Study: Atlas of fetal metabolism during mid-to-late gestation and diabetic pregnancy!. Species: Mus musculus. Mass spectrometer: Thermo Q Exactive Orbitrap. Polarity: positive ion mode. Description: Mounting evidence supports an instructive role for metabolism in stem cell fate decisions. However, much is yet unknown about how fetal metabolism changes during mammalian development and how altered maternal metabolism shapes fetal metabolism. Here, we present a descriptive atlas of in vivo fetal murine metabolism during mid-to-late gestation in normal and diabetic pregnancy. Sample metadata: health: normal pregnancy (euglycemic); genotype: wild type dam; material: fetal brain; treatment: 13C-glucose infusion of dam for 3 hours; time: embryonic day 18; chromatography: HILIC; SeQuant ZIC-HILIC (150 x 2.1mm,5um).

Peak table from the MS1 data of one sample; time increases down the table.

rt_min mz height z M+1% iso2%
5.90 116.036 8.4e5 1 8 5
5.90 133.060 6.7e5 1 5 -
5.90 117.068 6.6e5 1 15 -
5.90 138.052 5.7e5 - - -
5.90 116.087 4.9e5 1 8 -
5.90 116.054 4.3e5 - - -
5.90 189.123 3.0e5 1 9 -
5.95 116.070 1.8e8 1 0 4
5.95 117.074 1.6e7 - - -
5.95 231.133 3.1e6 1 15 9
5.95 327.157 2.5e6 1 15 6
5.95 120.084 4.5e5 1 13 -
5.95 250.050 3.7e5 1 8 -
6.01 182.081 6.6e6 1 9 -
6.01 116.104 1.2e6 1 7 5
6.01 116.075 1.1e6 - - -
6.01 116.065 6.1e5 1 5 16
6.01 117.068 5.5e5 - - -
6.01 136.075 5.4e5 1 9 -
6.01 116.062 4.6e5 1 7 21
6.01 165.054 4.6e5 1 9 -
6.01 116.053 3.8e5 - - -
6.01 116.060 2.8e5 1 11 22
6.01 350.100 2.0e5 1 20 29
6.06 116.085 1.2e6 1 11 -
6.06 116.058 7.6e5 1 12 8
6.06 161.091 3.3e5 - - -
6.06 116.076 3.2e5 - - -
6.06 116.077 3.1e5 1 11 32
6.06 229.154 2.8e5 1 15 -
6.06 116.080 2.6e5 1 13 -
6.11 146.081 1.4e6 1 7 -
6.11 116.074 6.3e5 - - -
6.11 166.053 4.6e5 - - -
6.16 104.071 1.8e6 - - -
6.16 143.081 1.3e6 1 6 -
6.16 162.088 3.9e5 1 12 -
6.21 122.081 2.0e7 1 0 -
6.21 123.084 8.4e5 - - -
6.21 162.125 1.9e5 - - -
6.26 162.112 9.9e7 1 8 1
6.26 333.167 2.3e6 1 13 5
6.26 197.089 4.5e5 1 7 -
6.26 163.109 3.5e5 - - -
6.26 203.138 2.7e5 1 12 -
6.31 160.133 2.1e7 1 9 3
6.31 146.117 8.3e6 1 8 -
6.31 175.107 5.0e6 1 7 -
6.31 162.106 7.5e5 - - -
6.31 162.119 6.9e5 - - -
6.31 385.127 5.2e5 1 18 -
6.31 162.103 2.7e5 - - -
6.36 162.090 4.5e5 1 10 -
6.36 162.168 3.5e5 1 8 -
6.42 104.071 2.4e6 1 5 -
6.42 247.057 6.6e5 1 7 -
6.42 162.058 3.8e5 - - -
6.53 259.092 2.5e6 1 12 2
6.53 284.133 4.4e5 1 13 27
6.53 203.052 2.9e5 1 15 9
6.58 322.105 2.4e5 1 14 -
6.58 192.050 2.2e5 1 6 -
6.64 349.116 3.6e6 1 14 4
6.64 134.081 6.4e5 - - -
6.64 241.129 2.7e5 1 12 6
6.69 315.157 2.9e5 1 14 -
6.69 204.097 2.4e5 1 18 -
6.74 205.068 9.1e5 1 11 4
6.74 406.130 2.5e5 1 16 -
6.79 212.094 2.8e7 1 7 4
6.79 191.102 3.9e6 1 8 1
6.79 229.117 1.3e6 1 11 -
6.79 310.112 7.4e5 1 15 7
6.79 331.152 7.0e5 1 12 5
6.79 194.084 5.2e5 1 9 -
6.79 148.096 5.1e5 1 8 -
6.79 332.094 4.7e5 1 14 -
6.79 120.050 3.2e5 - - -
6.79 429.170 2.6e5 1 22 -
6.79 120.100 2.6e5 - - -
6.79 120.061 2.6e5 - - -
6.79 274.091 1.9e5 1 15 10
6.84 120.065 3.9e7 1 0 1
6.84 102.055 2.3e6 1 4 1
6.84 121.069 1.7e6 1 1 -
6.84 263.073 1.2e6 1 11 -
6.84 276.191 8.9e5 1 12 -
6.84 74.060 7.8e5 - - -
6.84 189.086 2.0e5 1 19 17
6.89 266.122 4.5e5 - - -
6.89 360.148 2.9e5 - - -
6.89 120.030 2.7e5 - - -
6.89 272.142 2.5e5 1 15 -
6.89 120.052 2.4e5 - - -
6.95 495.107 3.4e5 - - -
6.95 188.102 2.4e5 - - -
6.95 620.122 1.9e5 - - -
7.00 245.079 1.1e6 1 6 -
7.00 118.086 1.1e6 - - -
7.00 170.057 1.1e6 - - -
7.00 174.087 4.4e5 - - -
7.00 336.086 2.6e5 - - -
7.05 362.082 7.8e5 - - -
7.05 258.219 7.7e5 - - -
7.05 258.003 3.0e5 - - -
7.05 343.152 2.9e5 1 14 -
7.05 126.009 2.8e5 - - -
7.10 258.109 2.2e8 1 9 1
7.10 132.066 1.4e7 1 6 -
7.10 108.011 3.1e6 - - -
7.10 147.076 2.3e6 - - -
7.10 167.048 9.5e5 - - -
7.10 284.105 9.2e5 - - -
7.10 126.006 7.0e5 - - -
7.10 262.102 7.0e5 - - -
7.10 126.016 5.7e5 - - -
7.10 126.059 4.7e5 - - -
7.10 231.144 4.2e5 - - -
7.10 124.999 4.2e5 - - -
7.10 184.073 3.0e5 - - -
7.10 126.012 3.0e5 - - -
7.10 104.107 3.0e5 - - -
7.10 126.041 2.9e5 - - -
7.10 126.015 2.7e5 - - -
7.10 126.028 2.0e5 - - -
7.10 283.109 1.9e5 - - -
7.15 126.022 1.0e8 1 2 4
7.15 251.036 3.1e7 1 4 9
7.15 143.048 7.3e6 1 2 5
7.15 376.050 6.3e6 1 6 13
7.15 501.064 2.9e6 1 12 16
7.15 132.035 2.2e6 - - -
7.15 626.078 2.2e6 1 16 22
7.15 132.116 2.2e6 - - -
7.15 518.090 1.6e6 1 11 17
7.15 393.076 1.2e6 1 9 13
7.15 257.996 7.4e5 - - -
7.15 127.021 7.3e5 - - -
7.15 259.107 6.5e5 - - -
7.15 148.003 5.7e5 - - -
7.15 258.136 4.7e5 - - -
7.15 258.087 3.4e5 - - -
7.15 751.092 3.0e5 - - -
7.15 643.105 2.8e5 - - -
7.15 876.106 1.9e5 - - -
7.20 132.070 4.5e6 - - -
7.20 108.011 3.0e6 - - -
7.20 126.037 7.4e5 - - -
7.20 126.017 7.1e5 - - -
7.20 590.111 5.9e5 - - -
7.20 257.079 4.2e5 - - -
7.20 126.005 3.9e5 - - -
7.20 715.125 3.8e5 - - -
7.20 127.019 3.6e5 - - -
7.20 126.003 3.2e5 - - -
7.20 252.034 2.9e5 - - -
7.20 72.055 2.7e5 - - -
7.24 90.055 8.4e6 1 10 6
7.24 215.069 5.6e6 1 13 7
7.24 389.178 4.6e6 1 11 -
7.24 132.056 3.4e6 - - -
7.24 130.050 2.9e6 - - -
7.24 132.098 2.2e6 - - -
7.24 93.065 2.1e6 - - -
7.24 465.097 1.3e6 1 19 -
7.24 218.079 1.3e6 - - -
7.24 343.163 8.7e5 - - -
7.24 125.984 4.1e5 - - -
7.24 126.026 3.5e5 - - -
7.24 468.107 2.9e5 - - -
7.29 132.059 7.4e6 - - -
7.29 132.037 5.5e6 1 4 -
7.29 272.090 3.1e5 - - -
7.29 507.119 3.0e5 - - -
7.29 257.090 2.2e5 - - -
7.35 132.076 1.1e9 1 0 -
7.35 133.080 5.0e7 1 2 1
7.35 263.145 2.9e7 1 9 -
7.35 133.073 1.2e7 1 5 -
7.35 264.142 4.9e5 - - -
7.35 87.079 4.4e5 - - -
7.35 522.118 3.7e5 - - -
7.35 134.063 2.8e5 - - -
7.35 258.075 2.3e5 - - -
7.40 132.093 9.1e6 1 3 -
7.40 132.117 8.4e6 1 5 -
7.40 132.035 4.5e6 1 5 -
7.40 72.055 4.5e5 - - -
7.40 147.123 3.5e5 - - -
7.40 230.095 2.9e5 - - -
7.40 789.127 2.8e5 - - -
7.40 235.041 2.1e5 - - -
7.45 664.114 2.8e6 1 31 11
7.45 132.083 2.5e6 - - -
7.45 132.085 1.6e6 - - -
7.45 110.027 1.1e6 - - -
7.45 348.069 1.1e6 1 14 -
7.45 278.145 7.6e5 1 18 11
7.45 217.129 4.4e5 - - -
7.50 132.060 5.5e6 - - -
7.50 132.080 5.3e6 - - -
7.50 132.118 3.2e6 1 12 -
7.50 114.066 2.1e6 - - -
7.50 133.060 2.1e6 - - -
7.50 332.560 9.2e5 2 30 -
7.50 132.100 7.4e5 - - -
7.50 147.029 3.0e5 - - -
7.56 147.076 6.7e7 1 15 14
7.56 130.050 9.3e6 1 16 5
7.56 132.072 4.1e6 - - -
7.56 150.086 2.3e6 - - -
7.56 132.096 1.9e6 - - -
7.56 293.144 5.4e5 1 24 -
7.56 84.045 2.9e5 - - -
7.56 129.066 2.4e5 - - -
7.61 104.071 3.7e6 - - -
7.61 151.089 6.4e5 - - -
7.61 148.073 5.8e5 - - -
7.61 190.118 5.2e5 - - -
7.61 433.104 3.1e5 - - -
7.61 358.163 1.9e5 - - -
7.66 146.092 1.0e6 - - -
7.66 160.107 4.2e5 - - -
7.66 147.057 3.6e5 - - -
7.66 147.124 3.5e5 - - -
7.66 152.073 2.9e5 - - -
7.70 308.090 1.6e7 1 12 4
7.70 446.185 9.9e5 1 20 -
7.70 278.124 5.8e5 - - -
7.70 330.072 2.6e5 - - -
7.70 615.172 2.0e5 - - -
7.75 146.117 2.3e6 - - -
7.75 288.074 5.0e5 1 25 18
7.75 148.124 5.0e5 - - -
7.75 190.070 4.9e5 - - -
7.80 133.080 3.6e6 - - -
7.80 87.044 3.2e6 - - -
7.80 315.157 1.7e6 1 23 11
7.80 491.155 1.1e6 1 15 -
7.80 88.048 5.1e5 - - -
7.80 104.082 3.9e5 - - -
7.80 294.094 2.6e5 - - -
7.85 104.071 5.4e7 1 14 12
7.85 216.062 7.5e6 1 5 1
7.85 86.060 2.6e6 1 14 11
7.85 399.128 1.8e6 1 13 -
7.85 315.142 1.1e6 1 9 -
7.85 107.081 1.1e6 1 16 -
7.85 106.050 9.6e5 1 11 -
7.85 89.051 3.5e5 - - -
7.85 105.068 2.2e5 - - -
7.90 148.060 3.3e7 - - -
7.90 150.067 1.1e7 - - -
7.90 149.063 9.7e6 - - -
7.90 184.081 2.5e6 - - -
7.90 184.140 1.7e6 - - -
7.90 176.102 1.0e6 - - -
7.90 152.073 1.0e6 1 17 -
7.90 184.098 9.6e5 - - -
7.90 184.106 7.2e5 - - -
7.90 184.059 5.6e5 - - -
7.90 184.092 4.9e5 - - -
7.90 104.083 4.2e5 - - -
7.90 198.052 2.4e5 - - -
7.95 184.073 3.8e8 1 6 1
7.95 367.138 3.4e7 1 10 2
7.95 151.070 2.9e6 - - -
7.95 185.070 1.3e6 - - -
7.95 124.999 4.5e5 - - -
7.95 104.067 3.1e5 - - -
7.95 98.984 2.9e5 - - -
7.95 102.055 2.8e5 - - -
7.95 550.203 2.6e5 - - -
7.95 148.054 2.4e5 - - -
7.95 84.045 2.3e5 - - -
7.95 339.106 2.1e5 - - -
8.00 184.007 2.0e6 1 5 -
8.00 395.160 1.0e6 1 15 -
8.00 76.040 6.9e5 - - -
8.00 184.038 6.5e5 - - -
8.00 427.104 3.9e5 1 16 -
8.00 136.051 3.1e5 - - -
8.05 184.042 1.0e6 - - -
8.05 184.137 4.6e5 - - -
8.10 184.066 1.8e6 - - -
8.10 118.061 1.6e6 1 6 -
8.10 162.076 6.9e5 - - -
8.10 206.055 6.2e5 - - -
8.10 359.167 4.7e5 1 20 -
8.10 184.110 2.4e5 - - -
8.15 176.055 1.7e7 1 7 1
8.15 176.102 9.6e6 1 11 2
8.15 134.044 7.3e6 1 17 11
8.15 158.044 2.2e6 1 7 -
8.15 159.076 1.4e6 1 11 -
8.15 381.102 5.0e5 1 19 -
8.15 164.073 3.5e5 - - -
8.15 184.053 3.2e5 - - -
8.15 137.054 2.6e5 1 11 -
8.15 168.043 2.0e5 - - -
8.15 301.126 1.9e5 - - -
8.21 399.143 3.8e6 1 18 3
8.21 118.061 2.8e6 1 4 -
8.21 198.037 4.1e5 - - -
8.21 245.112 3.2e5 1 15 -
8.26 106.077 1.1e6 - - -
8.31 173.021 1.3e6 1 15 9
8.31 489.113 1.2e6 1 16 3
8.31 176.031 2.9e5 - - -
8.31 190.047 1.9e5 - - -
8.36 276.118 2.0e5 1 21 -
8.47 262.050 1.5e6 - - -
8.47 423.077 1.4e6 1 9 -
8.47 231.097 8.2e5 1 13 -
8.47 395.108 6.3e5 1 10 -
8.47 634.113 2.6e5 - - -
8.47 234.024 2.4e5 - - -
8.47 819.122 2.2e5 - - -
8.52 212.043 1.7e7 1 4 1
8.52 608.087 1.5e6 1 26 15
8.52 118.086 8.8e5 - - -
8.52 423.129 7.4e5 1 14 -
8.52 625.113 5.9e5 1 27 13
8.52 191.066 3.1e5 1 7 -
8.52 204.086 2.8e5 1 11 -
8.57 192.032 1.5e6 1 17 8
8.57 195.042 4.8e5 1 3 4
8.62 428.035 2.5e6 1 12 3
8.62 353.061 1.4e6 1 6 -
8.62 494.080 2.5e5 - - -
8.68 569.054 2.7e5 1 17 -
8.73 142.026 2.7e7 1 2 1
8.73 325.091 4.1e5 1 9 -
8.78 283.044 3.9e6 1 5 2
8.78 424.063 1.5e6 1 7 3
8.78 353.113 1.2e6 1 10 5
8.78 565.082 6.5e5 1 11 4
8.78 706.100 3.6e5 1 12 -
8.83 164.008 2.9e5 - - -
8.89 276.154 2.8e5 1 11 -
8.89 305.026 2.1e5 - - -
8.94 156.076 3.5e6 1 7 1
8.94 234.076 4.9e5 1 8 -
8.99 223.074 1.1e6 1 9 5
8.99 268.102 5.5e5 1 9 -
8.99 338.075 4.1e5 1 7 -
9.04 148.060 7.2e5 - - -
9.04 120.065 3.6e5 - - -
9.04 150.067 2.2e5 - - -
9.04 149.063 2.0e5 - - -
9.04 190.107 2.0e5 - - -
9.09 308.090 7.4e6 1 12 4
9.09 324.058 2.5e5 1 8 -
9.09 588.085 2.3e5 1 16 -
9.09 285.120 2.3e5 - - -
9.09 205.081 2.1e5 - - -
9.09 134.044 2.0e5 - - -
9.09 402.055 1.9e5 1 24 18
9.14 212.094 2.4e7 1 7 5
9.14 203.052 1.2e7 1 7 1
9.14 244.078 3.6e6 1 8 1
9.14 198.097 2.5e6 1 6 1
9.14 171.112 2.0e6 1 9 1
9.14 383.114 1.5e6 1 15 3
9.14 447.066 1.3e6 1 12 3
9.14 219.026 5.4e5 1 7 7
9.14 194.084 5.2e5 - - -
9.14 279.047 2.4e5 - - -
9.19 126.102 8.2e5 1 6 -
9.19 191.066 6.6e5 1 10 -
9.24 310.112 2.4e5 - - -
9.35 291.129 4.7e5 1 29 20
9.46 584.087 6.2e5 1 49 -
9.46 405.008 3.7e5 1 11 3
9.46 586.093 2.4e5 - - -
9.46 587.097 2.3e5 1 55 -
9.51 205.154 9.8e5 1 9 -
9.61 508.001 4.1e6 1 13 4
9.61 422.034 4.4e5 1 13 -
9.61 525.028 2.7e5 1 14 -
9.67 570.997 1.0e6 1 27 16
9.67 529.968 4.3e5 1 29 17
9.72 243.073 7.4e5 - - -
9.72 278.063 5.6e5 1 19 15
9.72 242.641 4.1e5 2 24 -
9.72 261.036 3.4e5 1 20 13
9.78 375.113 2.0e5 1 14 -
9.83 175.144 3.0e6 1 8 -
9.88 131.118 2.0e5 1 13 -
9.94 305.097 2.5e7 1 13 3
9.94 631.168 4.6e6 1 27 8
9.94 148.060 2.1e6 1 6 -
9.94 408.160 1.7e6 1 17 4
9.94 609.186 1.2e6 1 28 8
9.94 626.213 5.1e5 1 26 -
9.94 475.202 5.0e5 1 23 4
9.94 239.138 4.4e5 1 15 -
9.94 287.086 2.9e5 1 11 -
9.94 647.142 2.8e5 1 23 13
9.94 336.139 2.7e5 1 16 -
